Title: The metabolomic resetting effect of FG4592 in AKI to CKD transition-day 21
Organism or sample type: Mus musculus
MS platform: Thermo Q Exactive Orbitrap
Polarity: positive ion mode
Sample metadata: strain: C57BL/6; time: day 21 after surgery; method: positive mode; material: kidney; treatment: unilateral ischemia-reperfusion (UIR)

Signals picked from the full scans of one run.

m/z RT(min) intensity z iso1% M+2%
142.1 13.72 2.0e5 - - -
827.4 13.74 2.7e6 1 54 16
747.4 13.74 2.3e6 1 45 14
791.4 13.74 2.1e6 1 41 14
452.3 13.74 1.2e6 - - -
601.4 13.74 1.1e6 1 46 -
414.3 13.74 1.1e6 - - -
226.0 13.74 5.9e5 - - -
610.4 13.74 5.6e5 - - -
989.4 13.74 4.5e5 - - -
255.1 13.74 4.3e5 - - -
129.1 13.74 3.7e5 - - -
329.2 13.74 3.5e5 - - -
330.3 13.74 3.3e5 - - -
309.1 13.74 3.2e5 - - -
224.1 13.74 2.3e5 - - -
407.3 13.74 2.3e5 - - -
320.2 13.74 2.0e5 - - -
153.1 13.74 1.9e5 - - -
188.1 13.74 1.9e5 - - -
444.2 13.77 2.3e6 1 22 -
542.3 13.77 1.0e6 - - -
443.2 13.77 9.9e5 - - -
186.1 13.77 4.6e5 - - -
273.1 13.77 3.8e5 - - -
507.2 13.77 2.4e5 - - -
125.1 13.77 2.1e5 - - -
152.1 13.77 1.9e5 - - -
137.0 13.79 1.5e6 - - -
814.7 13.79 1.4e6 - - -
180.1 13.79 5.3e5 - - -
814.6 13.79 4.5e5 - - -
199.2 13.79 4.3e5 - - -
339.3 13.79 2.6e5 - - -
186.1 13.79 2.2e5 - - -
291.2 13.79 1.9e5 - - -
102.1 13.82 2.1e6 - - -
101.1 13.82 1.6e6 - - -
147.0 13.82 1.4e6 - - -
415.4 13.82 1.0e6 - - -
219.2 13.82 9.3e5 - - -
685.3 13.82 6.1e5 - - -
278.2 13.82 3.5e5 - - -
225.0 13.82 3.5e5 - - -
576.5 13.82 3.4e5 - - -
237.2 13.82 2.7e5 - - -
185.1 13.82 2.4e5 - - -
86.8 13.82 1.9e5 - - -
172.2 13.82 1.9e5 - - -
414.4 13.84 2.7e6 1 22 -
468.4 13.84 1.8e6 1 23 -
442.4 13.84 1.4e6 - - -
424.4 13.84 1.3e6 - - -
114.1 13.84 1.0e6 - - -
494.3 13.84 7.2e5 - - -
714.5 13.84 5.9e5 - - -
744.6 13.84 5.1e5 1 39 -
354.3 13.84 4.7e5 - - -
801.7 13.84 3.9e5 - - -
451.4 13.84 3.9e5 - - -
135.1 13.84 3.6e5 - - -
153.0 13.84 3.5e5 - - -
205.0 13.84 3.2e5 - - -
370.4 13.84 3.1e5 - - -
182.0 13.84 2.5e5 - - -
161.0 13.84 2.2e5 - - -
838.6 13.84 1.8e5 - - -
437.2 13.87 3.2e6 1 26 -
460.3 13.87 2.0e6 - - -
132.1 13.87 1.8e6 1 7 -
166.1 13.87 1.0e6 - - -
432.2 13.87 9.6e5 - - -
568.3 13.87 9.3e5 1 38 -
170.1 13.87 6.2e5 - - -
188.1 13.87 5.2e5 - - -
646.4 13.87 4.5e5 - - -
163.0 13.87 4.0e5 - - -
672.5 13.87 2.5e5 - - -
368.4 13.87 1.9e5 - - -
142.0 13.89 1.6e6 - - -
446.4 13.89 7.5e5 - - -
534.5 13.89 6.0e5 - - -
209.0 13.89 5.5e5 - - -
244.2 13.89 4.1e5 - - -
567.4 13.89 2.8e5 - - -
98.1 13.89 2.3e5 - - -
299.2 13.89 2.1e5 - - -
717.5 13.89 2.0e5 - - -
224.0 13.92 3.1e6 - - -
283.3 13.92 2.9e6 1 10 -
352.4 13.92 2.3e6 1 22 13
784.6 13.92 1.7e6 1 17 -
330.3 13.92 1.4e6 - - -
808.6 13.92 1.1e6 1 49 -
178.1 13.92 9.2e5 - - -
708.5 13.92 6.3e5 1 52 -
141.1 13.92 5.9e5 - - -
385.3 13.92 3.8e5 - - -
237.1 13.92 3.6e5 - - -
130.2 13.92 3.2e5 - - -
397.4 13.92 3.0e5 - - -
698.5 13.92 2.5e5 - - -
227.2 13.92 2.3e5 - - -
836.6 13.92 2.3e5 - - -
122.1 13.92 2.3e5 - - -
222.0 13.92 1.9e5 - - -
813.7 13.95 3.0e6 1 62 16
104.1 13.95 2.8e6 - - -
167.1 13.95 2.8e6 1 10 -
299.3 13.95 2.2e6 - - -
787.7 13.95 1.1e6 1 45 14
84.1 13.95 9.6e5 - - -
88.1 13.95 9.3e5 - - -
281.2 13.95 9.0e5 - - -
575.5 13.95 8.0e5 - - -
297.2 13.95 7.8e5 - - -
754.5 13.95 7.5e5 1 44 -
536.2 13.95 6.4e5 1 51 -
144.1 13.95 5.8e5 - - -
130.1 13.95 5.5e5 - - -
270.3 13.95 5.3e5 - - -
149.1 13.95 5.1e5 - - -
510.4 13.95 4.5e5 1 30 -
830.6 13.95 4.1e5 1 51 -
685.4 13.95 3.3e5 - - -
339.3 13.95 3.0e5 - - -
330.3 13.95 2.6e5 - - -
208.1 13.95 2.3e5 - - -
835.5 13.95 2.2e5 - - -
802.7 13.95 2.2e5 - - -
746.6 13.95 2.1e5 1 70 -
836.5 13.95 2.1e5 - - -
279.2 13.95 2.0e5 - - -
184.1 13.95 2.0e5 - - -
748.6 13.95 2.0e5 - - -
874.6 13.95 1.9e5 - - -
145.0 13.97 2.9e6 1 7 -
195.1 13.97 2.8e6 - - -
478.3 13.97 2.4e6 - - -
156.0 13.97 1.6e6 - - -
101.1 13.97 1.4e6 - - -
158.1 13.97 1.2e6 - - -
105.0 13.97 1.1e6 - - -
361.3 13.97 9.0e5 - - -
785.6 13.97 7.8e5 - - -
132.0 13.97 7.2e5 - - -
788.6 13.97 6.8e5 1 24 22
226.0 13.97 6.3e5 - - -
140.1 13.97 6.2e5 - - -
86.7 13.97 5.2e5 - - -
740.5 13.97 4.5e5 1 50 -
716.5 13.97 4.2e5 - - -
789.6 13.97 3.4e5 1 44 -
599.5 13.97 3.3e5 - - -
265.3 13.97 3.1e5 - - -
337.3 13.97 2.7e5 - - -
160.1 13.97 2.2e5 - - -
86.8 13.97 2.2e5 - - -
538.2 13.97 2.0e5 - - -
734.6 13.97 2.0e5 - - -
175.1 14.00 2.8e6 1 13 -
170.1 14.00 2.0e6 - - -
885.6 14.00 1.3e6 1 60 26
680.6 14.00 1.1e6 1 46 16
310.3 14.00 9.9e5 1 13 -
756.6 14.00 9.8e5 1 44 -
663.5 14.00 9.2e5 1 43 -
88.1 14.00 8.7e5 - - -
786.6 14.00 8.2e5 1 45 -
253.2 14.00 6.6e5 - - -
488.5 14.00 5.3e5 1 39 -
536.5 14.00 5.0e5 1 45 -
144.1 14.00 4.0e5 - - -
780.6 14.00 3.0e5 - - -
407.3 14.00 2.5e5 - - -
743.5 14.00 2.5e5 - - -
715.5 14.00 2.4e5 - - -
372.4 14.00 2.4e5 - - -
142.1 14.00 2.2e5 - - -
800.6 14.00 2.2e5 - - -
872.6 14.00 2.1e5 - - -
746.6 14.00 2.0e5 1 73 -
518.5 14.00 2.0e5 - - -
